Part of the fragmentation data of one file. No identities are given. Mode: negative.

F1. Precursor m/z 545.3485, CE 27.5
59.0125 100
60.0158 1
485.3270 11
486.3317 2
545.3566 2

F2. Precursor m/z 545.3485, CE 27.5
59.0125 100
60.0159 1
61.9870 3
309.2079 1

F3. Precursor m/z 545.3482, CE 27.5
59.0125 100
61.9870 2
485.3275 9
486.3305 1

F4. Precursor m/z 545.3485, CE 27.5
59.0125 100
60.0159 1
61.9870 7
72.9919 1
453.3372 9
454.3407 1
485.3275 5
486.3335 1
517.3446 2
545.3490 27

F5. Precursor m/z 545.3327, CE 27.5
59.0125 100
61.9870 15
71.0125 34
72.9917 3
73.0282 4
85.0281 7
87.0077 2
89.0231 46
101.0232 21
113.0233 12
119.0339 13
125.0230 3
131.0340 18
143.0340 4
149.0446 23
160.0163 4
161.0446 6
175.0391 10
179.0552 23
191.0554 11
193.0500 3
211.1333 4
235.0600 4
251.1660 2
291.1961 6
295.0823 3
309.2082 2
485.3103 10

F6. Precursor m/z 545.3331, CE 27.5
57.0333 1
59.0125 100
60.0159 1
61.9870 7
69.0333 1
71.0125 12
73.0282 3
75.0075 1
83.0126 2
85.0282 5
87.0439 1
89.0231 6
95.0126 1
96.9588 3
99.0077 1
101.0232 8
113.0233 6
119.0340 1
125.0234 1
131.0338 2
159.0294 1
161.0447 9
175.0392 3
251.1648 2
293.1765 1
300.0271 2
485.3118 15
486.3149 2

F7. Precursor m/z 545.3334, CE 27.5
59.0125 100
60.0159 1
71.0126 7
73.0282 2
83.0127 1
85.0282 3
99.0078 1
101.0232 5
113.0235 3
161.0447 6
485.3119 8
486.3149 1
545.3389 1

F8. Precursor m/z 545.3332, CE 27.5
59.0125 100
60.0158 1
61.9870 4
71.0125 9
73.0283 3
83.0125 2
85.0281 4
89.0232 1
99.0074 2
101.0231 7
113.0233 4
159.0294 1
161.0445 9
485.3116 35
486.3143 5
545.3361 1

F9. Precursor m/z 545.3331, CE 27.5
59.0125 100
61.9870 3
71.0125 5
73.0282 2
85.0283 3
89.0231 4
96.9589 8
101.0233 4
108.0206 8
109.0288 2
113.0234 2
119.0339 1
123.0439 2
152.0105 5
161.0238 2
161.0449 2
174.0310 1
183.0442 2
200.0473 2
202.0267 3
227.0346 2
259.0609 5
294.0531 2
309.0760 3
383.1134 12
384.1176 1
485.3120 7
486.3145 1

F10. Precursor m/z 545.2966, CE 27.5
59.0125 27
61.9870 9
71.0125 14
73.0282 3
85.0282 6
89.0232 12
101.0232 15
111.0803 18
113.0231 8
119.0339 3
161.0444 9
169.1225 8
179.0552 3
197.1175 95
198.1208 5
199.1336 6
211.1334 9
227.1279 3
253.0925 48
254.0958 3
263.2016 5
265.1800 3
291.1964 28
292.2004 2
309.2069 100
310.2105 9
485.3133 2
545.2957 5

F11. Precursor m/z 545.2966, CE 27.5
59.0125 27
61.9870 9
71.0125 14
73.0282 3
85.0282 6
89.0232 12
101.0232 15
111.0803 18
113.0231 8
119.0339 3
161.0444 9
169.1225 8
179.0552 3
197.1175 95
198.1208 5
199.1336 6
211.1334 9
227.1279 3
253.0925 48
254.0958 3
263.2016 5
265.1800 3
291.1964 28
292.2004 2
309.2069 100
310.2105 9
485.3133 2
545.2957 5

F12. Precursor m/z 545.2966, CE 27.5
57.0331 2
59.0125 46
61.9869 13
71.0125 13
85.0283 4
87.0073 3
89.0232 8
93.0334 3
96.9591 5
99.0432 2
101.0232 10
111.0802 13
113.0232 3
125.0229 2
161.0450 4
167.1066 2
173.0443 3
179.1069 2
191.0559 3
195.1378 11
209.1177 2
247.2066 2
253.0925 19
291.1966 100
292.2000 12
309.2072 9
487.3382 3
545.2951 4

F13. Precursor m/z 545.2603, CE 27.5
59.0125 100
61.9870 7
69.0332 7
71.0125 16
73.0282 17
75.0076 3
83.0125 10
85.0283 5
89.0231 7
95.0128 3
96.9589 13
101.0232 23
113.0233 34
117.0546 79
119.0338 6
125.0235 6
131.0337 5
159.0651 8
161.0446 9
169.0134 8
177.0190 3
189.0761 13
219.0872 3
223.1343 3
265.1449 2
267.1241 7
429.1775 4
483.1911 3

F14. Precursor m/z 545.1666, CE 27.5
59.0125 100
61.9870 12
71.0125 56
85.0283 13
89.0232 73
101.0233 24
113.0233 22
115.0542 9
119.0339 24
159.0444 30
179.0555 17
190.0268 11
205.0501 11
223.0605 14
243.0298 11
255.0287 14
265.0717 18
271.0246 55
274.0628 10
295.0807 9
300.0271 69
301.0334 23
318.0526 13
325.0931 17
333.0768 42
365.1030 18
463.0891 17
483.1880 9

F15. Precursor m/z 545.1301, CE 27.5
59.0124 4
61.9870 1
71.0125 2
85.0282 1
89.0231 1
89.0383 2
101.0231 2
105.0334 4
113.0231 1
121.0285 1
133.0284 10
149.0234 4
151.0027 1
164.0465 1
176.0103 1
177.0184 100
178.0217 5
223.0602 1
301.0353 2
339.0717 5
361.1511 1
545.1282 7

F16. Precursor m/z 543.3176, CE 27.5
57.0332 2
59.0125 100
61.9870 14
71.0125 39
73.0282 13
83.0126 5
83.0490 3
85.0282 18
87.0076 2
89.0232 13
95.0128 3
99.0076 5
101.0232 31
113.0234 16
119.0341 5
125.0235 2
127.0391 3
143.0344 3
161.0446 16
179.0556 5
209.1180 3
245.1915 3
253.0925 7
289.1808 12
307.1914 16
439.3421 6
483.2961 96
484.2998 14

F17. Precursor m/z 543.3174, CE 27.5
55.0175 1
57.0333 1
59.0125 100
61.9870 4
71.0125 29
72.9919 1
73.0282 10
83.0126 4
85.0282 14
87.0075 1
89.0231 4
95.0126 2
97.0285 1
99.0077 4
101.0232 24
113.0233 13
125.0234 1
143.0340 2
159.0288 4
161.0446 32
162.0482 1
175.0392 4
205.0344 1
291.0673 1
319.0617 3
321.2435 2
483.2963 52
484.2989 8

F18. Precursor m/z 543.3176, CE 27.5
57.0332 2
59.0125 100
61.9870 14
71.0125 39
73.0282 13
83.0126 5
83.0490 3
85.0282 18
87.0076 2
89.0232 13
95.0128 3
99.0076 5
101.0232 31
113.0234 16
119.0341 5
125.0235 2
127.0391 3
143.0344 3
161.0446 16
179.0556 5
209.1180 3
245.1915 3
253.0925 7
289.1808 12
307.1914 16
439.3421 6
483.2961 96
484.2998 14

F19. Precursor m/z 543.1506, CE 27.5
131.0492 5
147.0441 1
149.0236 1
164.0473 1
173.0237 1
174.0314 22
175.0391 100
176.0426 5
190.0264 2
205.0498 2
206.0573 1
217.0501 1
221.0813 1
223.0607 3
229.0499 1
265.0719 4
295.0818 1
325.0925 1
367.1028 2

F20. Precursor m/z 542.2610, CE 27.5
59.0125 9
61.9870 100
69.0333 1
71.0125 2
89.0234 2
101.0234 1
161.0445 1
175.0393 3
483.2960 1

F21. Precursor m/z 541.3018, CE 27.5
59.0125 100
60.0159 1
61.9871 1
71.0125 4
85.0281 2
89.0232 2
101.0232 3
113.0233 4
161.0446 2
273.2220 2
301.2166 3
319.2276 43
320.2314 5
343.2274 1
481.3184 4

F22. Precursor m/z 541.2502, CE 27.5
59.0125 89
61.9870 84
71.0126 45
73.0282 58
85.0283 20
87.0075 26
87.0440 23
89.0231 38
93.0335 17
101.0233 31
108.0206 60
113.0233 18
123.0442 46
125.0235 30
135.0443 52
135.0654 23
136.0158 41
136.0475 19
151.0392 72
161.0232 24
169.0129 16
187.0967 24
191.0553 28
195.0293 23
201.1120 23
297.1191 76
300.9979 23
541.2504 100

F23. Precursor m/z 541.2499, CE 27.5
59.0125 69
69.9604 18
71.0125 48
75.0074 20
85.0282 18
87.0439 31
89.0233 49
101.0232 32
111.0075 10
113.0232 16
119.0338 11
125.0232 12
135.0651 16
179.0558 10
201.1127 44
258.0158 11
259.9951 13
274.0116 15
275.0186 20
286.9825 11
297.1191 100
300.9980 13
349.1861 22
389.0146 12
449.0358 48
481.2270 11
509.0573 81
510.0607 10

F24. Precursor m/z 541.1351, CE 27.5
59.0125 2
61.9870 3
71.0124 1
131.0490 1
134.0366 2
145.0285 1
147.0443 1
158.0363 17
159.0443 5
160.0157 4
161.0237 2
171.0435 2
174.0311 2
175.0391 21
176.0426 2
193.0498 2
201.0546 2
202.0264 100
203.0318 8
213.0558 3
245.0454 1
275.0571 2
323.0757 1
337.0929 1
365.0874 4
497.1442 3
509.1053 2
541.1350 67

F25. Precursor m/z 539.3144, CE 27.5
59.0125 2
61.9869 5
96.9585 1
103.1240 1
121.0736 1
193.9287 1
239.0707 1
281.0818 3
289.0510 1
301.0499 3
317.0453 1
339.0666 1
345.0403 42
346.0417 6
355.0580 1
367.0597 2
370.0489 2
381.0765 3
384.0614 2
395.0569 3
399.0865 11
400.0914 1
413.0677 4
420.2765 1
441.0976 3
442.1054 26
443.1104 5
539.3145 100

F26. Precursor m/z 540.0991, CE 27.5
59.0125 6
61.9870 20
85.9447 2
109.0281 2
165.0184 10
193.0131 2
243.0300 2
271.0249 27
272.0281 2
299.0194 50
300.0245 8
314.0428 61
315.0498 40
316.0540 4
330.0415 3
331.0442 5
477.1033 100
478.1056 12

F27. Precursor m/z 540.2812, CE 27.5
59.0125 11
60.0159 1
61.0168 1
61.9870 100
71.0126 2
101.0235 1
175.0393 2
319.2275 1

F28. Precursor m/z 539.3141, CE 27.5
58.0091 4
59.0125 39
61.9869 32
69.9462 14
71.0125 8
78.9577 9
83.0490 3
85.0281 7
87.0073 5
96.9589 4
101.0232 6
108.9848 3
113.0233 5
139.0388 7
317.2117 14
322.3867 4
345.0394 8
347.2422 5
397.0720 9
398.0778 6
483.0327 4
509.9894 5
539.3152 100

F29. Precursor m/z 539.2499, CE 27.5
59.0125 11
61.9870 24
71.0125 7
73.0281 3
85.0282 4
89.0231 2
93.0332 3
101.0232 4
113.0232 2
119.0126 5
121.0284 5
125.0231 5
135.0439 2
147.0079 6
149.0235 11
163.0394 4
164.0470 10
165.0189 3
175.0028 30
175.0380 3
190.0264 73
191.0301 5
205.0499 74
206.0539 5
223.0605 10
509.2031 2
524.2258 2
539.2493 100

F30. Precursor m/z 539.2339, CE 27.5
59.0125 100
61.9870 21
71.0126 68
73.0282 11
75.0074 27
85.0282 12
89.0232 94
96.9589 10
97.0282 10
99.0076 18
101.0232 38
113.0234 15
123.0082 11
125.0232 44
131.0339 14
139.0028 9
149.0239 8
149.0446 39
165.0542 8
169.0135 11
185.1173 19
191.0551 10
194.0092 7
195.0659 8
233.0664 21
271.0466 9
293.0880 67
387.1665 23

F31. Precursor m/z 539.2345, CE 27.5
59.0125 100
61.9869 13
71.0125 56
72.9917 17
73.0281 13
75.0074 10
85.0281 18
89.0231 65
91.0024 14
99.0076 9
101.0232 39
113.0231 21
119.0339 16
125.0233 9
131.0339 44
131.0493 10
149.0447 19
160.0157 13
161.0442 17
174.0318 14
175.0391 100
191.0556 23
193.0498 9
201.1122 11
225.1131 18
329.1607 32
347.1692 15
461.2038 9

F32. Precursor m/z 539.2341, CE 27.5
59.0125 100
61.9870 19
71.0125 62
73.0281 14
75.0075 25
85.0281 12
89.0231 86
95.0125 9
97.0281 10
99.0074 15
101.0232 28
113.0232 17
119.0339 9
123.0072 12
125.0234 40
131.0339 14
149.0446 35
165.0545 11
169.0135 17
185.1174 21
191.0553 15
194.0089 10
211.0239 10
233.0656 12
243.1232 10
273.0513 9
293.0881 53
387.1664 32

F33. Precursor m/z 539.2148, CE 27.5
59.0125 1
87.0438 2
93.0332 2
95.0124 1
108.0206 2
125.0236 2
149.0598 100
150.0633 5
168.0058 1
169.0133 3
175.0390 2
193.0498 32
194.0532 1
201.1123 2
337.0917 1
355.1031 18
356.1067 1
539.2120 16

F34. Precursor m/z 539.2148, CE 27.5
59.0125 1
61.9870 1
87.0439 2
93.0333 2
95.0126 1
108.0205 2
123.0079 1
124.0162 1
125.0235 6
126.0271 2
127.0275 1
134.0364 1
149.0598 100
149.9948 2
150.0633 5
168.0056 3
169.0133 7
170.0160 2
171.0181 2
175.0392 3
176.0427 1
193.0499 29
194.0532 1
201.1125 2
355.1031 15
356.1069 1
539.2123 14

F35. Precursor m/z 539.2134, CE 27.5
59.0125 4
61.9870 5
71.0125 3
75.0073 2
108.0207 2
109.0285 2
121.0284 2
123.0438 2
125.0235 3
133.0285 2
134.0362 46
135.0424 2
137.0233 10
139.0390 4
149.0598 18
150.0312 2
151.0392 1
153.0548 2
160.0156 1
169.0136 2
175.0391 3
178.0262 32
179.0309 2
193.0498 100
194.0530 6
306.0528 4
321.0759 2
539.2136 13

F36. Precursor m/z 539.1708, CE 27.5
63.0225 1
119.0126 2
124.0155 46
136.0152 1
138.0313 1
139.0390 100
140.0424 4
143.0125 1
160.0157 2
165.0182 2
175.0391 10
204.0061 1
219.0292 3
221.0603 1
249.0557 4
263.0711 1
264.0792 1
269.0818 1
299.1072 4
311.1070 1
323.1076 2
339.1017 2
340.1107 3
355.1338 18
356.1374 3
399.1233 23
400.1265 4
539.1712 49

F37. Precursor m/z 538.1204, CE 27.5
59.0125 5
61.9870 100
125.0234 1
137.0233 1
175.0389 2
190.0263 2
191.0311 1
205.0503 2
315.1973 1
316.2005 1

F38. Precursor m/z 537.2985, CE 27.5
59.0123 18
61.9869 12
67.0177 4
70.8984 7
70.9016 6
71.0125 10
80.9638 4
85.0282 8
93.0333 8
111.0442 8
155.0340 5
166.2112 4
172.0517 8
173.0447 17
191.0550 14
255.1387 5
283.1338 50
284.1373 8
293.2117 24
301.1446 9
327.1603 13
345.1712 9
371.1508 4
399.1499 7
462.7560 5
516.4207 4
537.3046 100

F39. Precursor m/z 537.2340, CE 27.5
59.0125 10
61.9870 4
71.0125 8
75.0074 27
85.0283 4
88.9867 6
89.0231 4
91.0174 4
93.0333 3
101.0233 3
119.0127 5
121.0286 4
137.0236 3
147.0078 8
149.0234 11
152.0105 3
163.0394 4
164.0468 8
175.0028 37
183.1019 5
190.0264 85
191.0309 5
205.0500 75
206.0533 4
223.0606 12
243.0660 10
522.2101 3
537.2336 100

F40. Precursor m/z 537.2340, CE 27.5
59.0125 14
61.9870 5
71.0125 9
73.0281 3
85.0283 4
89.0231 3
91.0174 2
93.0336 2
101.0233 5
113.0233 3
119.0126 7
121.0281 3
135.0441 2
147.0078 7
149.0234 15
150.0311 2
163.0392 4
164.0471 11
165.0186 3
175.0028 41
179.0708 3
190.0264 98
191.0303 6
205.0500 100
206.0535 6
223.0606 23
522.2083 3
537.2338 100

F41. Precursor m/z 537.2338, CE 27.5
59.0125 17
60.9917 11
71.0125 16
85.0283 5
88.9868 61
89.0232 12
101.0232 6
108.0205 7
109.0283 6
125.0233 10
137.0234 8
147.0077 5
149.0234 10
152.0104 11
153.0184 6
164.0469 8
165.0549 5
175.0028 25
190.0264 71
205.0500 75
223.0607 9
271.0243 7
299.0192 13
314.0429 14
315.0501 10
429.1032 20
447.0927 24
537.2352 100

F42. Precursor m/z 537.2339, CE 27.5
59.0125 51
61.9870 10
71.0125 12
73.0280 4
85.0282 6
89.0231 3
101.0232 6
113.0230 4
119.0125 5
121.0282 4
125.0236 4
137.0235 4
147.0078 7
149.0234 11
161.0443 5
163.0391 4
164.0466 8
165.0182 5
169.0131 4
175.0027 32
190.0263 78
191.0303 5
205.0499 81
206.0543 5
223.0605 10
477.2844 5
522.2078 3
537.2333 100

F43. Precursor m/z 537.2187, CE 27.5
59.0125 49
71.0125 12
72.9919 4
73.0282 5
75.0075 6
83.0127 4
85.0283 7
87.0075 12
89.0232 4
96.9589 6
101.0233 6
105.0183 4
113.0234 8
123.0079 4
125.0234 28
149.0233 4
168.0051 5
169.0134 36
211.0244 9
227.1285 11
249.0609 5
267.0717 7
271.0463 16
287.1502 11
309.0830 6
331.0674 14
519.2094 5
537.2175 100

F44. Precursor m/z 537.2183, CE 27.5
59.0125 8
61.9870 2
71.0125 6
72.9916 2
73.0282 1
75.0074 100
85.0283 2
89.0231 7
101.0231 3
113.0232 1
119.0129 2
121.0284 1
125.0234 4
147.0078 3
149.0237 5
149.0443 4
163.0390 1
164.0466 4
165.0183 1
175.0029 12
175.0389 2
190.0264 31
191.0312 2
205.0500 29
206.0538 1
223.0605 5
293.0883 4
299.9910 2

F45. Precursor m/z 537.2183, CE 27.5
59.0125 8
61.9870 2
71.0125 6
72.9916 2
73.0282 1
75.0074 100
85.0283 2
89.0231 7
101.0231 3
113.0232 1
119.0129 2
121.0284 1
125.0234 4
147.0078 3
149.0237 5
149.0443 4
163.0390 1
164.0466 4
165.0183 1
175.0029 12
175.0389 2
190.0264 31
191.0312 2
205.0500 29
206.0538 1
223.0605 5
293.0883 4
299.9910 2

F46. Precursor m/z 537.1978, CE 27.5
59.0125 5
61.9869 1
71.0126 2
85.0283 1
89.0231 1
93.0333 2
95.0126 1
95.0490 2
101.0232 1
108.0206 3
109.0285 1
149.0598 100
150.0632 5
155.1069 2
161.0447 1
165.0548 3
181.0862 3
193.0498 29
194.0533 2
199.0972 1
209.0450 3
295.0615 1
337.0696 4
355.1032 24
356.1067 2
537.1987 11

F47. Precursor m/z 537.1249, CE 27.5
59.0124 4
69.0332 3
71.0125 2
81.0333 2
89.0231 2
95.0125 2
97.0282 3
121.0284 2
123.0076 6
124.0155 16
125.0233 89
126.0268 3
137.0233 2
149.0232 4
149.9949 28
151.0021 2
164.0470 3
167.0340 2
168.0055 48
169.0133 100
170.0165 4
175.0394 6
190.0263 7
205.0500 7
223.0602 2
313.0564 3
331.0668 13
537.1248 70

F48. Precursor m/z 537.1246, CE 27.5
59.0125 24
71.0125 18
73.0282 6
83.0126 8
85.0283 8
101.0232 12
107.0127 15
113.0234 7
123.0077 19
125.0234 43
149.0235 14
151.0028 34
161.0446 6
164.0470 11
169.0134 47
175.0029 5
190.0265 13
191.0345 8
205.0502 10
206.0579 7
211.0242 6
221.0811 7
223.0605 13
265.0709 11
331.1760 9
353.0876 10
477.2341 26
537.1248 100

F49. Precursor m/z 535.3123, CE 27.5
55.0175 2
57.0332 2
59.0125 54
71.0125 12
73.0282 5
81.0334 2
83.0126 4
85.0282 6
87.0076 2
89.0232 2
99.0073 2
101.0232 11
111.0078 2
113.0233 5
123.0441 14
125.0232 3
133.0285 3
161.0235 9
167.0341 37
181.0501 2
191.0343 7
209.0448 2
355.2474 2
373.2594 5
439.2726 2
457.2802 3
475.2914 4
535.3134 100

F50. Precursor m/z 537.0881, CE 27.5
58.9947 6
59.0125 12
60.9918 16
71.0124 4
73.0281 2
88.9868 100
89.0231 2
101.0232 2
102.9847 32
109.0283 2
121.0282 2
125.0234 3
151.0028 7
163.0047 3
169.0133 2
178.9979 3
205.0132 2
227.1281 2
243.0292 3
255.0295 9
271.0242 19
272.0289 2
300.0273 35
301.0348 29
302.0389 2
389.2547 7
447.0929 63
448.0961 8

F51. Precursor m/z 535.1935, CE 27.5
59.0125 36
61.9869 7
71.0126 25
85.0282 5
89.0231 18
96.9589 29
101.0232 16
104.0497 6
113.0234 9
119.0338 6
132.0445 43
134.0600 32
135.0445 6
161.0235 18
176.0349 9
190.0504 6
251.1180 6
279.1140 22
300.0282 9
323.1086 9
373.1309 6
435.1771 6
459.1773 16
463.0894 8
503.1669 100
504.1725 12
517.1843 9
535.2006 6

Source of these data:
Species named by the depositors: Carya illinoinensis
Mass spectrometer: Q Exactive
Title: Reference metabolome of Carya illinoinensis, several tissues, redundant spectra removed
